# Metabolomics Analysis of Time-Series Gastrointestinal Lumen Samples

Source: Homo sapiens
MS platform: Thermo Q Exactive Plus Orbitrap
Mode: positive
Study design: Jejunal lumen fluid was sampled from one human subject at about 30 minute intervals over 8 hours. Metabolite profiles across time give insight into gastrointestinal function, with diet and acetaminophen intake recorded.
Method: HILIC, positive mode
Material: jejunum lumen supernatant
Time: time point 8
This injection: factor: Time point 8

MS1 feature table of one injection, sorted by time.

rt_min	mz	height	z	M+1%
1.02	292.1761	1.3e6	-	-
1.02	334.3323	8.4e5	-	-
1.02	265.2169	6.4e5	-	-
1.02	368.2802	5.8e5	-	-
1.02	307.2273	5.5e5	-	-
1.02	273.2217	4.6e5	1	26
1.02	289.2167	4.0e5	-	-
1.02	237.1856	3.6e5	-	-
1.02	329.0059	3.6e5	-	-
1.02	327.0087	3.4e5	-	-
1.03	265.1045	9.3e5	1	12
1.03	380.1167	9.1e5	1	19
1.03	278.1604	7.0e5	-	-
1.03	459.4165	5.0e5	-	-
1.03	95.0856	4.7e5	-	-
1.03	205.0864	4.4e5	-	-
1.03	350.3272	1.2e6	1	25
1.03	275.2586	8.4e5	1	19
1.03	366.3734	6.0e5	-	-
1.03	291.1960	5.7e5	-	-
1.03	277.1289	5.6e5	-	-
1.03	326.2334	5.2e5	-	-
1.03	300.1601	3.6e5	-	-
1.03	236.2012	2.6e5	-	-
1.04	95.0857	2.4e6	1	9
1.04	723.6621	2.0e6	1	44
1.04	193.1591	1.6e6	1	12
1.04	292.2853	1.2e6	1	23
1.04	227.1646	1.1e6	-	-
1.04	256.2277	1.1e6	1	18
1.04	272.2227	9.6e5	-	-
1.04	109.1014	8.7e5	-	-
1.04	149.1328	6.9e5	-	-
1.04	199.1934	6.6e5	-	-
1.04	84.5837	6.4e5	-	-
1.04	245.1753	6.0e5	-	-
1.04	123.1170	5.5e5	-	-
1.04	278.2695	5.4e5	-	-
1.04	261.2428	4.8e5	-	-
1.04	95.0493	4.3e5	-	-
